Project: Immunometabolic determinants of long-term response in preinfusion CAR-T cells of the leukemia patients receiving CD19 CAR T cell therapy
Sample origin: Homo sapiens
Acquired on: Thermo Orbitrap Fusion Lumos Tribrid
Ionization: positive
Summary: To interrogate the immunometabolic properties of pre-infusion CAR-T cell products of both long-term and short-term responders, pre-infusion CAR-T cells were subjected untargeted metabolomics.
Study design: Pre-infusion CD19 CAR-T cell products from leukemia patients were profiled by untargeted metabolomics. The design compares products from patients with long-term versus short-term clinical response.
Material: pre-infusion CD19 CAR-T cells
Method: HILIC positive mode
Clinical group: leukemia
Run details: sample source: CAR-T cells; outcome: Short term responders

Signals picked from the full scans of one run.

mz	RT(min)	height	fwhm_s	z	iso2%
189.1234	6.74	9.3e4	21	-	-
72.0443	6.74	9.0e4	80	-	-
75.0997	6.74	8.7e4	19	-	-
115.0865	6.75	7.2e5	11	-	-
145.1336	6.75	2.2e5	55	-	-
140.0018	6.76	8.3e5	15	-	-
83.0603	6.76	7.1e5	10	-	-
201.1234	6.76	1.9e5	124	-	-
408.1798	6.76	9.9e4	18	-	-
180.9785	6.77	2.0e5	12	-	-
210.9930	6.77	1.6e5	17	-	-
199.9991	6.77	9.8e4	14	-	-
122.0812	6.78	6.8e5	12	-	-
101.1073	6.78	2.3e5	23	-	-
158.0124	6.78	2.3e5	14	-	-
200.0231	6.78	2.1e5	14	-	-
537.8789	6.78	1.9e5	14	1	-
554.9054	6.78	1.5e5	14	-	-
162.9069	6.78	1.4e5	12	-	-
266.1729	6.78	8.4e4	15	-	-
104.9923	6.79	6.3e5	10	-	-
90.0913	6.79	3.3e5	83	-	-
128.9534	6.79	1.4e5	7	-	-
262.9815	6.79	1.3e5	9	-	-
288.0875	6.79	1.3e5	14	-	-
181.0285	6.80	6.4e5	15	1	-
96.0443	6.80	3.4e5	79	-	-
104.0706	6.80	3.3e5	10	-	-
113.0709	6.80	2.7e5	72	-	-
142.9481	6.80	1.1e5	14	-	-
102.0549	6.80	1.0e5	20	-	-
87.0916	6.81	4.8e5	38	-	-
164.9300	6.81	1.5e5	7	-	-
264.0593	6.81	9.6e4	7	-	-
115.0865	6.82	7.3e5	2	1	-
359.1246	6.82	6.4e5	12	-	-
97.0759	6.82	3.9e5	3	-	-
79.1247	6.82	3.8e5	3	-	-
116.0705	6.83	6.7e5	2	-	-
242.0774	6.83	3.4e5	6	-	-
187.1442	6.83	3.3e5	4	-	-
244.9541	6.83	2.2e5	6	-	-
329.1676	6.83	2.1e5	4	-	-
244.0729	6.83	1.3e5	7	-	-
399.2146	6.83	1.3e5	5	-	-
328.0898	6.83	1.3e5	6	-	-
226.9880	6.83	9.0e4	6	-	-
334.1067	6.84	4.2e5	5	1	-
228.0198	6.84	2.7e5	17	-	-
205.0682	6.84	2.2e5	7	-	-
217.0447	6.84	1.6e5	3	-	-
295.0960	6.84	1.5e5	5	-	-
290.0144	6.84	1.4e5	9	-	-
87.0440	6.84	1.4e5	32	-	-
169.0940	6.84	1.3e5	4	-	-
271.9731	6.84	1.2e5	6	-	-
187.0578	6.84	8.7e4	4	-	-
125.1303	6.85	1.0e6	5	-	-
79.1247	6.85	4.7e5	5	-	-
186.0744	6.85	4.4e5	8	-	-
317.2117	6.85	3.0e5	5	-	-
107.9667	6.85	1.9e5	11	-	-
127.1334	6.85	1.8e5	6	-	-
83.0682	6.85	1.2e5	6	-	-
81.1279	6.85	1.1e5	4	-	-
232.0557	6.86	3.5e5	12	-	-
136.0756	6.86	1.0e5	8	-	-
156.1132	6.86	9.1e4	18	-	-
122.0964	6.87	7.1e5	10	-	-
96.0443	6.87	3.5e5	8	-	-
214.0451	6.87	3.1e5	11	-	-
152.0473	6.87	2.7e5	19	-	-
72.0807	6.87	1.5e5	20	-	-
123.0804	6.87	1.5e5	19	-	-
317.0334	6.87	1.4e5	10	-	-
363.0898	6.87	1.2e5	10	-	-
148.9823	6.87	9.2e4	2	-	-
239.1490	6.87	9.1e4	19	-	-
441.1222	6.87	8.7e4	7	-	-
457.1612	6.87	8.4e4	10	-	-
430.1617	6.88	4.1e5	11	1	-
252.0197	6.88	3.6e5	19	-	-
127.0866	6.88	2.9e5	68	-	-
501.1986	6.88	2.5e5	7	1	-
182.0812	6.88	2.3e5	6	1	-
152.0706	6.88	2.0e5	17	-	-
386.1242	6.88	1.7e5	12	-	-
360.1270	6.88	1.0e5	11	-	-
154.0443	6.88	9.8e4	18	-	-
170.0812	6.88	4.4e5	13	1	-
95.0603	6.88	3.6e5	56	-	-
274.0832	6.88	1.1e5	4	-	-
247.0939	6.88	1.0e5	10	-	-
479.2165	6.88	9.7e4	7	-	-
321.0584	6.89	3.2e5	4	-	-
210.0737	6.89	3.2e5	5	-	-
300.1291	6.89	2.3e5	4	-	-
70.0651	6.89	2.3e5	4	-	-
363.0429	6.89	2.1e5	4	-	-
514.1505	6.89	1.0e5	4	-	-
265.0919	6.89	9.6e4	4	-	-
390.0620	6.89	9.3e4	4	-	-
251.1512	6.89	8.4e4	3	-	-
115.0866	6.90	7.6e5	8	-	-
83.0603	6.90	6.7e5	8	-	-
452.0809	6.90	4.9e5	3	1	-
97.0760	6.90	4.2e5	5	-	-
125.1074	6.90	3.3e5	20	-	-
357.0703	6.90	2.9e5	4	-	-
203.2199	6.90	2.1e5	16	-	-
185.9599	6.90	2.1e5	3	-	-
128.0177	6.90	1.5e5	3	-	-
335.0883	6.90	1.4e5	3	-	-
282.1185	6.90	1.3e5	4	-	-
323.0949	6.90	9.2e4	3	-	-
148.0039	6.91	7.1e5	3	-	-
316.9825	6.91	6.2e5	3	-	-
112.0869	6.91	5.0e5	5	-	-
87.0917	6.91	4.5e5	6	-	-
225.2075	6.91	3.4e5	16	-	-
379.0522	6.91	2.4e5	5	-	-
463.9787	6.91	1.5e5	2	-	-
227.9445	6.91	1.2e5	3	-	-
317.0973	6.92	1.6e5	2	-	-
302.9398	6.92	1.4e5	2	-	-
171.9815	6.92	1.2e5	3	-	-
387.0872	6.92	1.0e5	3	-	-
327.0662	6.92	8.7e4	3	-	-
252.1035	6.93	7.8e5	3	-	-
217.1047	6.93	4.6e5	2	-	-
242.0375	6.93	3.9e5	3	-	-
267.0454	6.93	3.4e5	2	-	-
128.9535	6.93	3.4e5	2	-	-
314.0588	6.93	2.5e5	2	-	-
349.0483	6.93	1.7e5	2	-	-
580.1157	6.94	9.3e5	3	-	-
284.9724	6.94	8.8e5	4	-	-
416.1097	6.94	8.6e5	2	-	-
415.9953	6.94	7.5e5	4	-	-
292.9602	6.94	5.4e5	2	-	-
271.9732	6.94	4.8e5	2	-	-
224.1986	6.94	3.1e5	2	-	-
497.9981	6.95	7.5e5	2	-	-
580.0009	6.95	5.8e5	5	-	-
410.9572	6.96	8.3e5	6	-	-
654.9697	6.96	7.5e5	8	-	-
80.9478	6.96	6.9e5	9	-	-
87.7496	6.98	7.2e5	8	-	-
492.9603	6.98	7.0e5	5	-	-
284.9934	6.98	6.2e5	9	-	-
574.9644	6.98	4.1e5	8	-	-
664.9980	6.99	8.9e5	5	-	-
128.7510	6.99	6.7e5	7	-	-
747.0015	6.99	6.5e5	5	-	-
270.1191	6.99	6.4e5	7	-	-
93.6686	6.99	6.0e5	7	-	-
200.0614	6.99	5.4e5	5	-	-
202.0887	7.00	9.2e5	7	-	-
108.2503	7.00	7.5e5	8	-	-
128.7537	7.00	6.0e5	7	-	-
172.9798	7.00	5.7e5	9	-	-
268.3933	7.00	4.8e5	7	-	-
84.5586	7.01	6.1e5	7	-	-
108.2524	7.01	5.9e5	7	-	-
667.4885	7.01	4.5e5	8	-	-
297.9889	7.02	7.3e5	10	-	-
87.7512	7.02	5.8e5	7	-	-
789.9917	7.03	7.4e5	4	-	-
543.9817	7.04	7.3e5	5	-	-
133.9824	7.04	6.8e5	10	-	-
201.0696	7.04	5.8e5	5	-	-
625.9851	7.05	9.0e5	9	-	-
748.9898	7.05	7.1e5	8	-	-
707.9883	7.06	8.4e5	9	-	-
526.9876	7.07	4.0e5	4	-	-
461.9941	7.07	3.3e5	5	-	-
626.4864	7.07	3.1e5	4	-	-
584.9833	7.08	4.7e5	5	-	-
638.9989	7.08	4.6e5	12	-	-
620.9716	7.08	3.0e5	5	-	-
567.9898	7.09	5.6e5	4	-	-
104.9883	7.09	5.4e5	5	-	-
305.0844	7.10	7.4e5	5	-	-
292.9599	7.10	7.3e5	8	-	-
374.9629	7.10	4.9e5	5	-	-
435.9793	7.10	3.0e5	6	-	-
702.9741	7.10	2.5e5	3	-	-
580.1152	7.10	2.1e5	3	-	-
284.9724	7.11	8.2e5	8	-	-
538.9690	7.11	4.9e5	5	-	-
456.9661	7.11	4.2e5	5	-	-
420.0231	7.11	2.3e5	3	-	-
252.1036	7.11	2.1e5	5	-	-
584.0297	7.11	1.3e5	3	-	-
226.9881	7.12	5.5e5	6	-	-
271.9729	7.12	5.5e5	8	-	-
128.9534	7.12	5.2e5	8	-	-
556.9957	7.12	4.5e5	6	-	-
359.1244	7.12	4.5e5	6	-	-
338.0200	7.12	4.5e5	4	-	-
224.1986	7.12	3.9e5	12	-	-
174.0137	7.12	3.6e5	4	-	-
353.9760	7.12	3.3e5	4	-	-
502.0262	7.12	2.6e5	2	-	-
501.1988	7.12	2.1e5	3	-	-
107.9667	7.12	1.9e5	12	-	-
322.9700	7.12	1.7e5	3	-	-
599.9850	7.12	1.5e5	3	-	-
426.9879	7.12	1.4e5	7	-	-
693.0847	7.13	4.3e5	8	1	-
344.9847	7.13	2.4e5	15	-	-
329.1572	7.15	2.4e5	12	-	-
295.1155	7.15	8.8e4	8	-	-
217.1047	7.16	5.1e5	32	-	-
355.0201	7.16	3.2e5	2	-	-
430.9893	7.16	2.6e5	3	-	-
194.1175	7.16	2.1e5	8	-	-
354.0138	7.16	2.0e5	2	-	-
174.0292	7.16	1.6e5	8	-	-
311.0569	7.16	1.6e5	2	-	-
775.0876	7.16	1.6e5	7	-	-
612.0852	7.16	1.5e5	7	-	-
249.0260	7.16	1.5e5	3	-	-
216.0994	7.16	1.4e5	4	-	-
568.8763	7.16	1.2e5	4	-	-
215.1254	7.16	1.2e5	8	-	-
684.2027	7.16	1.2e5	6	-	-
369.1882	7.16	1.2e5	10	-	-
381.1882	7.16	1.2e5	10	-	-
313.1625	7.16	1.1e5	4	-	-
142.1590	7.16	8.8e4	13	-	-
695.0920	7.16	8.6e4	3	-	-
266.9830	7.17	4.9e5	4	-	-
162.9977	7.17	4.6e5	4	-	-
348.9860	7.17	2.6e5	3	-	-
333.0385	7.17	1.7e5	2	-	-
613.0900	7.17	1.5e5	4	-	-
512.9921	7.17	1.0e5	2	-	-
184.9799	7.18	5.4e5	4	-	-
611.0819	7.19	8.5e5	8	-	-
427.1036	7.19	3.9e5	4	-	-
262.9816	7.19	2.4e5	17	-	-
445.0605	7.19	2.4e5	3	-	-
387.0550	7.19	1.9e5	16	-	-
333.9729	7.19	1.6e5	14	-	-
324.9218	7.19	1.6e5	2	-	-
338.8701	7.19	1.5e5	2	-	-
423.0790	7.19	1.3e5	3	-	-
147.9981	7.19	1.2e5	3	-	-
542.8683	7.19	1.0e5	5	-	-
295.1520	7.19	8.5e4	15	-	-
98.0712	7.20	2.4e5	4	-	-
450.0509	7.20	1.7e5	11	-	-
312.0044	7.20	1.0e5	4	-	-
532.0536	7.20	8.4e4	6	-	-
130.1590	7.21	7.6e5	8	-	-
625.1535	7.21	5.4e5	8	-	-
707.1560	7.21	1.8e5	8	1	-
83.0603	7.22	5.0e5	11	-	-
301.0344	7.23	8.7e5	3	-	-
479.1118	7.23	5.4e5	4	-	-
383.0372	7.23	4.2e5	2	-	-
239.0948	7.23	3.5e5	4	-	-
465.0402	7.23	2.0e5	3	-	-
561.1145	7.23	1.6e5	4	-	-
100.0869	7.23	8.6e4	95	-	-
457.1300	7.24	4.6e5	4	-	-
423.0319	7.24	1.6e5	12	-	-
191.0292	7.24	1.2e5	4	-	-
261.1092	7.24	1.0e5	5	-	-
130.1590	7.25	9.4e5	2	-	-
124.0523	7.25	3.4e5	17	-	-
121.0841	7.25	1.8e5	158	-	-
285.0746	7.25	1.4e5	7	-	-
283.0883	7.25	9.8e4	10	-	-
130.1590	7.29	8.5e5	2	-	-
126.1364	7.31	9.6e5	9	-	-
97.0759	7.31	4.2e5	15	-	-
178.2848	7.31	2.2e5	7	-	-
161.0297	7.31	8.6e4	7	-	-
323.0626	7.32	1.6e5	15	-	-
438.8833	7.32	1.1e5	12	-	-
83.0603	7.33	5.7e5	7	-	-
341.0286	7.33	3.1e5	16	-	-
107.9667	7.33	1.5e5	2	-	-
380.9167	7.33	1.1e5	5	-	-
87.0916	7.35	4.0e5	21	-	-
213.0903	7.36	1.5e5	5	-	-
601.1091	7.36	1.4e5	11	-	-
343.0255	7.36	1.1e5	14	-	-
628.1279	7.36	1.0e5	12	-	-
157.1336	7.36	8.7e4	14	-	-
117.0658	7.36	6.9e5	4	-	-
781.2484	7.36	5.4e5	4	1	17
237.0907	7.36	2.5e5	7	-	-
203.2198	7.36	2.4e5	123	-	-
273.0582	7.36	1.0e5	8	-	-
662.2002	7.36	9.4e4	3	-	-
572.2355	7.36	8.8e4	8	-	-
302.1147	7.36	8.6e4	4	-	-
737.2848	7.37	7.5e5	4	1	16
759.2666	7.37	6.4e5	4	1	16
277.0619	7.37	4.6e5	4	-	-
305.0845	7.37	1.6e5	6	-	-
259.0725	7.37	1.5e5	4	-	-
651.2093	7.37	1.0e5	4	-	-
640.2172	7.37	9.4e4	2	-	-
131.1178	7.38	9.3e5	7	-	-
299.0440	7.38	1.8e5	16	-	-
245.1142	7.38	1.6e5	5	-	-
178.2819	7.38	1.0e5	5	-	-
80.1309	7.39	4.7e5	6	-	-
267.0961	7.39	1.8e5	5	-	-
124.0523	7.40	2.7e5	4	-	-
368.0475	7.41	3.6e5	16	-	-
403.0289	7.41	1.7e5	4	-	-
83.0603	7.42	6.1e5	6	-	-
302.9397	7.42	4.2e5	23	-	-
87.0916	7.42	3.6e5	4	-	-
98.0712	7.42	3.0e5	4	-	-
326.9760	7.42	2.1e5	23	-	-
462.9196	7.42	1.3e5	14	-	-
271.9730	7.42	1.3e5	11	-	-
338.8699	7.42	1.3e5	3	-	-
97.0759	7.43	4.3e5	6	-	-
87.0916	7.46	3.6e5	3	-	-
226.9880	7.47	9.2e4	12	-	-
153.9909	7.47	8.6e4	5	-	-
122.0812	7.48	2.2e5	10	-	-
126.1364	7.49	7.8e5	19	-	-
110.0270	7.49	1.4e5	5	-	-
125.1073	7.50	3.5e5	22	-	-
140.0018	7.50	2.9e5	17	-	-
98.0712	7.50	2.6e5	2	-	-
380.9169	7.50	1.8e5	24	-	-
244.9541	7.50	1.5e5	10	-	-
356.8805	7.50	1.1e5	11	-	-
440.8834	7.50	1.0e5	2	-	-
177.0135	7.50	8.9e4	4	-	-
80.1309	7.51	4.4e5	3	-	-
267.0092	7.51	1.5e5	22	-	-
404.9533	7.51	1.3e5	26	-	-
198.9954	7.51	9.3e4	4	-	-
362.9063	7.51	8.4e4	12	-	-
97.0760	7.52	4.2e5	6	-	-
125.1073	7.52	3.4e5	3	-	-
122.0811	7.52	2.7e5	5	-	-
131.0815	7.52	2.1e5	12	-	-
98.0712	7.54	3.0e5	4	-	-
83.0603	7.56	5.8e5	3	-	-
80.1309	7.57	3.8e5	7	-	-
107.9667	7.57	3.1e5	11	-	-
125.1073	7.59	3.3e5	3	-	-
83.0603	7.60	5.9e5	8	-	-
134.0188	7.62	1.1e5	8	-	-
87.0916	7.63	4.3e5	10	1	-
90.0549	7.63	1.2e5	10	-	-
131.1178	7.64	8.4e5	7	-	-
142.9481	7.64	4.0e5	26	-	-
124.0523	7.64	3.8e5	14	-	-
164.9300	7.64	3.5e5	27	-	-
80.9478	7.64	2.0e5	28	-	-
147.0764	7.64	1.7e5	8	-	-
115.0865	7.65	6.9e5	41	-	-
132.0655	7.65	3.8e5	9	-	-
146.0925	7.66	2.4e5	7	-	-
87.0916	7.67	4.3e5	31	-	-
107.9667	7.67	2.9e5	16	-	-
242.1153	7.68	3.2e5	10	-	-
264.0972	7.68	1.1e5	10	-	-
98.0712	7.69	2.6e5	2	-	-
322.9103	7.69	8.8e4	26	-	-
140.0018	7.70	3.5e5	21	-	-
125.1073	7.70	3.0e5	6	-	-
131.1178	7.71	7.8e5	3	-	-
162.9069	7.71	1.4e5	28	-	-
188.1030	7.71	1.3e5	9	-	-
225.2075	7.72	5.4e5	48	-	-
97.0760	7.72	4.3e5	11	-	-
178.2846	7.73	8.6e4	10	-	-
81.0447	7.74	2.8e5	100	-	-
97.0759	7.75	4.3e5	6	-	-
264.1594	7.78	1.8e5	85	1	-
98.0712	7.78	1.4e5	6	-	-
126.1364	7.79	6.1e5	4	-	-
217.0617	7.80	4.0e5	4	-	-
195.0798	7.80	3.8e5	4	-	-
239.0438	7.80	1.5e5	4	-	-
83.0603	7.81	5.6e5	2	-	-
83.0603	7.84	5.7e5	3	-	-
92.0368	7.84	1.4e5	83	-	-
393.0536	7.85	4.6e5	8	1	32
97.0759	7.85	4.3e5	3	-	-
455.0538	7.85	2.6e5	7	-	-
420.0726	7.86	2.6e5	8	1	-
417.0981	7.86	1.7e5	10	-	-
90.0549	7.87	2.9e5	3	-	-
160.1331	7.88	2.0e5	6	-	-
80.1309	7.89	3.3e5	6	-	-
117.0658	7.89	1.9e5	8	-	-
